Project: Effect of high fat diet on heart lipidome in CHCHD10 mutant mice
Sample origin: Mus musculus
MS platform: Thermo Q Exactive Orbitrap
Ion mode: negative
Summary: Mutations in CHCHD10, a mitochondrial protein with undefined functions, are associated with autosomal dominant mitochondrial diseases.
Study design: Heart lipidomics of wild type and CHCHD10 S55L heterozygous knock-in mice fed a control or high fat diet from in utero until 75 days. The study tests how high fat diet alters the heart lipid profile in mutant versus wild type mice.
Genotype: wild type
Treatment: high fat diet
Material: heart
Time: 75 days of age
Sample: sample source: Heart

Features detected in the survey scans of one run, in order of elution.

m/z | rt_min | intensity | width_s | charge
621.335 | 7.57 | 4.7e5 | 14 | 1
594.378 | 7.58 | 7.0e4 | 10 | 1
647.351 | 7.60 | 4.3e5 | 12 | 1
715.339 | 7.60 | 5.1e4 | 10 | 1
564.332 | 7.60 | 3.7e4 | 21 | -
620.105 | 7.63 | 4.3e5 | 9 | 1
603.115 | 7.63 | 1.4e5 | 9 | 1
513.064 | 7.63 | 1.3e5 | 9 | 1
593.086 | 7.63 | 9.9e4 | 9 | 1
557.109 | 7.65 | 4.8e5 | 9 | 1
671.102 | 7.65 | 5.5e4 | 9 | 1
692.452 | 7.69 | 3.4e4 | 10 | 1
323.260 | 7.71 | 1.2e5 | 10 | 1
602.349 | 7.71 | 5.8e4 | 11 | 1
984.152 | 7.77 | 3.8e4 | 7 | -
565.288 | 7.79 | 3.3e5 | 10 | 1
600.270 | 7.79 | 1.1e5 | 10 | 1
610.268 | 7.79 | 9.2e4 | 7 | 1
564.272 | 7.79 | 7.7e4 | 9 | -
632.259 | 7.79 | 4.9e4 | 10 | -
581.261 | 7.79 | 4.8e4 | 10 | 1
701.264 | 7.79 | 3.9e4 | 10 | -
668.257 | 7.79 | 3.8e4 | 10 | 1
700.247 | 7.79 | 3.7e4 | 9 | -
685.246 | 7.79 | 3.6e4 | 10 | 1
578.347 | 7.79 | 3.5e4 | 15 | 1
650.267 | 7.79 | 3.5e4 | 11 | -
616.285 | 7.81 | 2.6e5 | 10 | 1
578.288 | 7.81 | 1.2e5 | 9 | 1
684.273 | 7.81 | 9.6e4 | 10 | 1
538.269 | 7.81 | 9.2e4 | 10 | 1
633.277 | 7.81 | 6.9e4 | 10 | 1
961.628 | 7.81 | 6.5e4 | 7 | 1
678.256 | 7.81 | 5.8e4 | 10 | 1
983.610 | 7.81 | 5.5e4 | 7 | 1
606.257 | 7.81 | 3.8e4 | 10 | 1
327.234 | 7.95 | 1.9e5 | 9 | 1
830.594 | 7.95 | 5.6e4 | 10 | -
766.542 | 7.95 | 4.8e4 | 5 | -
691.339 | 8.06 | 1.7e5 | 11 | 1
708.330 | 8.06 | 7.0e4 | 11 | 1
759.327 | 8.06 | 4.0e4 | 11 | 1
734.346 | 8.08 | 4.6e4 | 11 | 1
717.355 | 8.10 | 1.1e5 | 11 | 1
582.379 | 8.26 | 4.9e4 | 11 | 1
313.239 | 8.28 | 4.0e4 | 21 | -
554.384 | 8.31 | 5.8e4 | 10 | 1
946.352 | 8.37 | 4.0e5 | 10 | 1
675.383 | 8.37 | 1.1e5 | 11 | 1
919.333 | 8.37 | 7.0e4 | 11 | 1
602.350 | 8.37 | 6.8e4 | 9 | 1
303.234 | 8.39 | 2.7e5 | 10 | 1
929.362 | 8.39 | 1.4e5 | 10 | 1
451.165 | 8.39 | 4.2e4 | 9 | 1
490.167 | 8.39 | 3.5e4 | 10 | 1
526.412 | 8.47 | 5.9e4 | 10 | 1
532.303 | 8.49 | 1.2e5 | 10 | 1
311.296 | 8.49 | 6.5e4 | 10 | 1
337.312 | 8.49 | 6.4e4 | 10 | 1
500.397 | 8.49 | 5.7e4 | 10 | 1
600.291 | 8.49 | 4.6e4 | 10 | 1
575.240 | 8.49 | 3.7e4 | 9 | 1
549.294 | 8.51 | 6.4e4 | 10 | 1
830.594 | 8.55 | 4.4e4 | 7 | -
854.594 | 8.55 | 4.3e4 | 9 | -
766.542 | 8.55 | 3.8e4 | 6 | -
776.128 | 8.61 | 7.3e4 | 9 | 1
485.070 | 8.61 | 4.7e4 | 12 | 1
713.132 | 8.61 | 3.4e4 | 10 | 1
466.332 | 8.72 | 3.7e4 | 10 | 1
379.158 | 8.78 | 5.8e4 | 17 | 1
481.333 | 8.78 | 5.0e4 | 12 | 1
466.167 | 8.78 | 5.0e4 | 9 | 1
499.365 | 8.80 | 1.7e5 | 10 | 1
279.233 | 8.80 | 1.0e5 | 11 | 1
515.355 | 8.82 | 3.5e4 | 12 | 1
561.359 | 8.82 | 3.4e4 | 9 | 1
299.260 | 8.84 | 2.1e5 | 11 | 1
578.349 | 8.84 | 1.5e5 | 10 | 1
551.330 | 8.84 | 4.7e4 | 9 | 1
604.365 | 8.94 | 2.8e5 | 10 | 1
842.100 | 8.94 | 2.2e5 | 9 | 1
825.110 | 8.94 | 1.6e5 | 9 | 1
525.381 | 8.94 | 1.3e5 | 13 | 1
587.375 | 8.94 | 6.0e4 | 10 | 1
797.115 | 8.94 | 5.6e4 | 10 | 1
815.081 | 8.94 | 3.6e4 | 9 | 1
577.346 | 8.97 | 9.2e4 | 10 | -
541.369 | 8.97 | 4.0e4 | 10 | 1
325.275 | 9.03 | 1.6e5 | 10 | 1
329.249 | 9.11 | 3.3e4 | 10 | 1
649.367 | 9.18 | 8.2e4 | 16 | 1
596.395 | 9.18 | 5.3e4 | 11 | 1
923.508 | 9.22 | 3.3e4 | 15 | 1
630.380 | 9.28 | 7.4e4 | 9 | 1
523.263 | 9.30 | 7.4e4 | 10 | 1
595.263 | 9.30 | 6.2e4 | 9 | -
585.265 | 9.30 | 5.7e4 | 10 | 1
549.267 | 9.30 | 5.3e4 | 10 | -
618.272 | 9.30 | 4.8e4 | 10 | 1
566.256 | 9.30 | 4.3e4 | 10 | 1
663.251 | 9.30 | 4.3e4 | 10 | 1
953.599 | 9.30 | 4.0e4 | 6 | 1
617.254 | 9.30 | 3.8e4 | 9 | -
601.280 | 9.32 | 1.8e5 | 10 | 1
669.268 | 9.32 | 6.7e4 | 10 | 1
635.261 | 9.32 | 3.7e4 | 6 | -
652.239 | 9.32 | 3.3e4 | 7 | -
563.283 | 9.34 | 5.5e4 | 10 | 1
736.521 | 9.59 | 9.0e4 | 10 | 1
677.399 | 9.76 | 1.1e5 | 11 | 1
651.383 | 9.80 | 1.5e5 | 13 | 1
713.523 | 9.80 | 3.3e4 | 13 | 1
923.509 | 9.82 | 8.3e4 | 11 | 1
467.321 | 9.82 | 4.5e4 | 10 | 1
866.558 | 10.07 | 5.0e4 | 12 | 1
442.167 | 10.18 | 5.3e4 | 10 | 1
510.155 | 10.18 | 4.6e4 | 11 | 1
236.106 | 10.18 | 4.3e4 | 30 | 1
294.180 | 10.18 | 3.8e4 | 26 | -
591.414 | 10.18 | 3.5e4 | 10 | 1
355.159 | 10.20 | 7.0e4 | 11 | 1
374.133 | 10.20 | 3.6e4 | 11 | 1
1023.226 | 10.20 | 3.5e4 | 9 | 1
255.233 | 10.22 | 6.9e4 | 15 | 1
221.155 | 10.22 | 3.8e4 | 26 | -
650.951 | 10.22 | 3.7e4 | 26 | -
818.558 | 10.32 | 4.9e4 | 14 | 1
423.328 | 10.34 | 5.1e4 | 27 | 1
468.183 | 10.36 | 5.0e4 | 10 | 1
400.148 | 10.36 | 4.0e4 | 12 | 1
473.284 | 10.36 | 3.9e4 | 24 | -
381.175 | 10.38 | 6.7e4 | 11 | 1
536.171 | 10.38 | 4.1e4 | 12 | 1
634.883 | 10.38 | 3.4e4 | 26 | 1
281.249 | 10.41 | 1.2e5 | 14 | 1
492.347 | 10.47 | 1.1e5 | 11 | 1
842.558 | 10.57 | 4.6e4 | 14 | 1
865.505 | 10.65 | 6.5e4 | 11 | 1
527.396 | 10.69 | 6.6e4 | 10 | 1
804.521 | 10.80 | 3.5e4 | 25 | 1
579.362 | 10.86 | 3.4e4 | 10 | 1
606.381 | 10.88 | 1.0e5 | 11 | 1
632.397 | 10.90 | 6.2e4 | 12 | 1
767.489 | 10.92 | 4.2e4 | 11 | 1
841.505 | 11.11 | 9.9e4 | 11 | 1
911.463 | 11.17 | 5.6e4 | 14 | 2
624.426 | 11.23 | 4.0e4 | 11 | 1
605.408 | 11.25 | 9.1e4 | 11 | 1
659.431 | 11.40 | 3.5e4 | 15 | 1
585.436 | 11.42 | 1.1e5 | 36 | 1
817.505 | 11.44 | 2.2e5 | 14 | 1
923.509 | 11.48 | 1.9e5 | 13 | 1
945.491 | 11.48 | 4.6e4 | 13 | 1
1303.572 | 11.59 | 4.3e4 | 11 | 1
443.248 | 11.63 | 8.0e4 | 15 | 1
685.447 | 11.82 | 5.2e4 | 14 | 1
615.405 | 11.84 | 5.8e4 | 35 | -
861.492 | 11.92 | 4.4e4 | 12 | 1
793.505 | 11.94 | 3.4e5 | 10 | 1
867.521 | 11.94 | 8.1e4 | 11 | 1
876.482 | 11.94 | 6.1e4 | 11 | 1
854.500 | 11.96 | 3.7e5 | 11 | 1
604.463 | 12.02 | 1.3e5 | 11 | 1
819.521 | 12.09 | 3.9e4 | 10 | 1
894.589 | 12.09 | 3.3e4 | 15 | 1
880.516 | 12.15 | 6.2e4 | 12 | 1
837.492 | 12.29 | 7.5e4 | 11 | 1
854.482 | 12.29 | 3.8e4 | 7 | -
616.463 | 12.37 | 3.5e4 | 13 | 1
1287.577 | 12.40 | 4.4e4 | 15 | 1
242.944 | 12.44 | 4.7e4 | 399 | -
650.951 | 12.44 | 4.3e4 | 29 | 1
843.520 | 12.46 | 1.0e5 | 10 | 1
634.883 | 12.46 | 5.7e4 | 16 | 1
602.893 | 12.46 | 3.6e4 | 16 | 1
316.948 | 12.46 | 3.4e4 | 362 | -
574.452 | 12.48 | 4.5e4 | 10 | 1
852.482 | 12.54 | 9.3e4 | 12 | 1
641.420 | 12.54 | 5.1e4 | 17 | 1
920.470 | 12.54 | 4.7e4 | 13 | 1
869.536 | 12.60 | 5.0e4 | 13 | 1
915.480 | 12.60 | 3.7e4 | 12 | 1
872.547 | 12.62 | 2.0e5 | 12 | 1
940.536 | 12.62 | 4.0e4 | 12 | 1
248.961 | 12.70 | 3.6e4 | 397 | -
473.284 | 12.70 | 3.3e4 | 27 | 1
881.521 | 12.72 | 4.2e5 | 12 | 1
856.515 | 12.72 | 8.7e4 | 16 | -
283.265 | 12.72 | 7.5e4 | 16 | 1
949.509 | 12.72 | 5.4e4 | 11 | 1
870.589 | 12.72 | 4.8e4 | 12 | 1
470.199 | 12.72 | 4.4e4 | 11 | 1
538.186 | 12.72 | 3.5e4 | 11 | 1
618.479 | 12.78 | 1.6e5 | 12 | 1
806.536 | 12.78 | 6.7e4 | 14 | 1
667.436 | 12.80 | 1.1e5 | 15 | 1
310.932 | 12.80 | 3.7e4 | 381 | -
1370.782 | 12.84 | 1.5e5 | 12 | 1
574.452 | 12.84 | 4.8e4 | 12 | 1
795.520 | 12.88 | 6.6e4 | 14 | 1
806.500 | 12.99 | 1.2e5 | 17 | 1
990.550 | 13.03 | 7.4e4 | 12 | 1
922.563 | 13.05 | 4.1e5 | 12 | 1
661.447 | 13.05 | 5.4e4 | 15 | 1
939.553 | 13.05 | 4.5e4 | 12 | 1
819.520 | 13.07 | 2.6e5 | 14 | 1
887.508 | 13.07 | 3.7e4 | 12 | 1
857.520 | 13.09 | 2.7e5 | 12 | 1
925.516 | 13.11 | 4.6e4 | 11 | 1
832.514 | 13.11 | 3.4e4 | 14 | 1
717.473 | 13.11 | 3.4e4 | 12 | 1
845.537 | 13.15 | 3.9e4 | 26 | 1
1167.703 | 13.19 | 1.3e5 | 12 | 1
865.537 | 13.21 | 3.5e4 | 14 | -
848.547 | 13.23 | 3.4e5 | 14 | 1
798.531 | 13.23 | 6.9e4 | 16 | 1
916.535 | 13.23 | 5.7e4 | 14 | 1
907.538 | 13.27 | 4.8e4 | 12 | 1
925.477 | 13.27 | 3.7e4 | 12 | 2
1151.709 | 13.29 | 3.0e5 | 12 | 1
1219.696 | 13.29 | 5.3e4 | 12 | 1
743.489 | 13.31 | 3.9e4 | 25 | -
761.547 | 13.31 | 3.4e4 | 12 | 1
869.534 | 13.33 | 3.4e4 | 14 | 1
869.474 | 13.35 | 3.9e4 | 12 | 1
852.482 | 13.37 | 9.2e4 | 11 | 1
782.536 | 13.37 | 6.2e4 | 12 | 1
917.482 | 13.37 | 4.9e4 | 15 | 2
874.562 | 13.37 | 3.3e4 | 14 | 1
856.515 | 13.44 | 6.7e4 | 15 | -
591.404 | 13.46 | 7.6e4 | 15 | 1
890.519 | 13.50 | 1.1e5 | 13 | 1
958.506 | 13.52 | 4.4e4 | 16 | -
821.536 | 13.54 | 7.8e4 | 12 | -
839.521 | 13.54 | 6.7e4 | 12 | 1
880.495 | 13.56 | 3.6e4 | 12 | -
1177.723 | 13.60 | 8.8e4 | 13 | 1
1474.830 | 13.60 | 7.5e4 | 13 | 1
733.522 | 13.60 | 4.4e4 | 12 | 1
795.520 | 13.62 | 4.4e5 | 12 | 1
892.534 | 13.64 | 1.3e5 | 12 | 1
652.457 | 13.64 | 5.9e4 | 14 | 1
983.538 | 13.64 | 5.7e4 | 12 | -
863.507 | 13.64 | 4.6e4 | 13 | 1
1051.526 | 13.64 | 4.2e4 | 11 | 1
909.523 | 13.64 | 3.3e4 | 11 | 1
1028.515 | 13.64 | 3.3e4 | 13 | 1
966.549 | 13.66 | 2.6e5 | 12 | 1
915.552 | 13.66 | 1.5e5 | 12 | 1
687.462 | 13.66 | 8.7e4 | 25 | 1
841.536 | 13.66 | 7.3e4 | 14 | 1
888.533 | 13.66 | 6.2e4 | 11 | 1
960.521 | 13.66 | 4.8e4 | 12 | 1
1102.525 | 13.66 | 3.6e4 | 11 | 1
972.501 | 13.66 | 3.3e4 | 13 | 1
1034.537 | 13.68 | 8.1e4 | 12 | 1
904.512 | 13.68 | 5.1e4 | 13 | 1
967.501 | 13.74 | 6.4e4 | 15 | 1
851.558 | 13.74 | 3.4e4 | 32 | -
901.545 | 13.76 | 3.7e5 | 12 | 1
969.535 | 13.76 | 3.7e4 | 12 | 1
769.504 | 13.78 | 2.8e5 | 12 | 1
745.504 | 13.78 | 9.4e4 | 13 | 1
939.479 | 13.78 | 4.1e4 | 12 | 1
837.491 | 13.78 | 3.9e4 | 13 | -
949.508 | 13.80 | 2.5e5 | 12 | 1
834.509 | 13.80 | 1.3e5 | 11 | 1
966.497 | 13.80 | 1.2e5 | 12 | -
665.298 | 13.80 | 6.5e4 | 11 | 2
1034.483 | 13.80 | 3.7e4 | 12 | 1
1085.482 | 13.80 | 3.4e4 | 13 | 1
924.578 | 13.82 | 1.3e5 | 13 | 1
1331.602 | 13.82 | 1.3e5 | 15 | 1
1017.495 | 13.82 | 7.6e4 | 13 | 1
788.525 | 13.82 | 5.6e4 | 16 | 1
1353.584 | 13.82 | 4.8e4 | 13 | 1
719.536 | 13.84 | 4.0e5 | 12 | 1
617.420 | 13.84 | 1.5e5 | 19 | 1
736.526 | 13.84 | 4.5e4 | 12 | 1
743.490 | 13.86 | 5.9e4 | 13 | 1
787.523 | 13.88 | 6.8e4 | 13 | -
722.499 | 13.90 | 3.9e4 | 15 | -
907.536 | 13.92 | 3.3e5 | 12 | 1
916.533 | 13.92 | 1.5e5 | 23 | 1
713.478 | 13.92 | 4.2e4 | 18 | -
838.520 | 13.92 | 3.3e4 | 18 | -
984.524 | 13.98 | 4.5e4 | 29 | 1
907.495 | 14.00 | 5.3e4 | 11 | 1
760.493 | 14.04 | 2.0e5 | 13 | 1
839.507 | 14.04 | 1.9e5 | 11 | 1
856.496 | 14.04 | 9.2e4 | 11 | 1
588.467 | 14.06 | 2.6e5 | 15 | 1
828.481 | 14.10 | 9.4e4 | 12 | 1
723.462 | 14.10 | 6.3e4 | 13 | 1
896.469 | 14.10 | 4.0e4 | 8 | -
711.422 | 14.10 | 3.5e4 | 16 | -
762.541 | 14.12 | 6.6e4 | 9 | -
782.534 | 14.12 | 4.5e4 | 18 | -
871.550 | 14.12 | 4.0e4 | 8 | 1
1208.481 | 14.12 | 3.4e4 | 8 | -
813.539 | 14.14 | 1.1e5 | 7 | -
1095.512 | 14.14 | 1.0e5 | 23 | -
1044.512 | 14.14 | 6.6e4 | 8 | -
1163.495 | 14.14 | 4.4e4 | 20 | -
693.450 | 14.14 | 4.2e4 | 9 | -
689.005 | 14.14 | 4.1e4 | 12 | -
1112.498 | 14.14 | 3.8e4 | 6 | -
1078.523 | 14.16 | 2.2e5 | 21 | -
1000.506 | 14.16 | 1.2e5 | 20 | -
1090.481 | 14.16 | 9.6e4 | 19 | -
1089.492 | 14.16 | 9.4e4 | 21 | -
1017.494 | 14.16 | 7.6e4 | 16 | 1
977.529 | 14.16 | 6.8e4 | 21 | -
1157.480 | 14.16 | 5.5e4 | 8 | -
1025.494 | 14.16 | 3.8e4 | 15 | -
1092.481 | 14.16 | 3.7e4 | 7 | -
643.434 | 14.18 | 3.5e5 | 15 | -
798.529 | 14.18 | 3.4e5 | 13 | 1
221.154 | 14.18 | 8.4e4 | 22 | -
1020.495 | 14.18 | 7.6e4 | 15 | -
294.179 | 14.18 | 7.2e4 | 21 | -
1080.538 | 14.18 | 6.8e4 | 19 | -
218.768 | 14.18 | 6.0e4 | 15 | -
1002.507 | 14.18 | 4.9e4 | 15 | -
1158.469 | 14.18 | 4.8e4 | 5 | -
868.535 | 14.20 | 6.0e4 | 15 | -
1130.481 | 14.20 | 5.4e4 | 20 | -
1576.113 | 14.20 | 5.3e4 | 6 | -
926.532 | 14.22 | 4.4e5 | 13 | 1
960.541 | 14.22 | 3.4e5 | 17 | -
1024.489 | 14.22 | 9.2e4 | 15 | -
1016.644 | 14.22 | 6.2e4 | 10 | -
873.874 | 14.22 | 6.2e4 | 9 | -
218.520 | 14.22 | 4.5e4 | 9 | -
918.587 | 14.24 | 7.7e4 | 9 | -
1065.488 | 14.24 | 7.0e4 | 10 | 1
786.507 | 14.24 | 6.8e4 | 12 | -
379.268 | 14.24 | 6.0e4 | 7 | -
814.537 | 14.26 | 4.4e5 | 13 | 1
1004.519 | 14.26 | 4.2e5 | 16 | 1
1022.490 | 14.26 | 1.5e5 | 16 | -
218.642 | 14.26 | 1.5e5 | 14 | -
644.439 | 14.26 | 1.2e5 | 17 | -
1266.984 | 14.26 | 1.1e5 | 117 | -
236.105 | 14.26 | 8.7e4 | 17 | -
1133.475 | 14.26 | 7.6e4 | 17 | -
218.894 | 14.26 | 6.1e4 | 12 | -
749.545 | 14.26 | 6.0e4 | 13 | -
1088.480 | 14.26 | 5.7e4 | 17 | -
932.520 | 14.28 | 3.7e5 | 19 | 1
958.522 | 14.28 | 3.6e5 | 16 | -
1027.525 | 14.28 | 2.6e5 | 20 | 1
994.522 | 14.28 | 1.5e5 | 14 | 1
988.539 | 14.28 | 1.2e5 | 15 | 1
1062.502 | 14.28 | 1.1e5 | 22 | 1
1019.493 | 14.28 | 1.1e5 | 12 | -
1021.504 | 14.28 | 9.3e4 | 13 | -
1015.640 | 14.28 | 8.5e4 | 16 | -
1140.493 | 14.28 | 8.4e4 | 19 | -
1001.511 | 14.28 | 8.0e4 | 20 | -
1129.476 | 14.28 | 7.3e4 | 14 | -
1146.511 | 14.28 | 6.7e4 | 19 | 1
1043.498 | 14.28 | 5.6e4 | 15 | -
922.485 | 14.28 | 5.5e4 | 14 | -
1107.475 | 14.28 | 4.8e4 | 17 | -
1026.508 | 14.30 | 2.1e5 | 16 | -
1072.505 | 14.30 | 1.8e5 | 19 | 1
1079.532 | 14.30 | 1.7e5 | 20 | -
961.545 | 14.30 | 1.2e5 | 17 | -
854.497 | 14.30 | 9.9e4 | 13 | 1
975.514 | 14.30 | 7.3e4 | 19 | -
1096.517 | 14.30 | 6.4e4 | 17 | -
1166.991 | 14.30 | 5.7e4 | 20 | -
1056.527 | 14.30 | 5.4e4 | 5 | -
976.529 | 14.32 | 1.1e5 | 21 | -
949.507 | 14.32 | 9.7e4 | 23 | -
928.538 | 14.32 | 8.6e4 | 14 | -
948.496 | 14.32 | 6.5e4 | 12 | -
734.476 | 14.34 | 2.5e5 | 12 | 1
632.493 | 14.34 | 1.8e5 | 12 | 1
1023.493 | 14.34 | 9.9e4 | 17 | -
1094.495 | 14.34 | 7.2e4 | 21 | -
1141.497 | 14.34 | 4.8e4 | 21 | -
1068.491 | 14.34 | 4.5e4 | 24 | -
632.939 | 14.34 | 4.0e4 | 14 | -
880.510 | 14.36 | 6.6e4 | 6 | -
790.502 | 14.36 | 6.2e4 | 12 | -
1157.480 | 14.36 | 4.7e4 | 7 | -
796.520 | 14.36 | 3.8e4 | 14 | -
487.020 | 14.36 | 3.5e4 | 29 | -
1018.499 | 14.36 | 3.4e4 | 9 | -
653.799 | 14.37 | 4.9e4 | 13 | -
1055.461 | 14.39 | 6.3e4 | 12 | -
216.497 | 14.39 | 3.3e4 | 7 | -
993.493 | 14.41 | 2.9e5 | 11 | 1
999.448 | 14.41 | 4.2e4 | 16 | -
214.383 | 14.41 | 3.7e4 | 8 | -
373.010 | 14.41 | 3.6e4 | 10 | -
362.875 | 14.41 | 3.4e4 | 20 | -
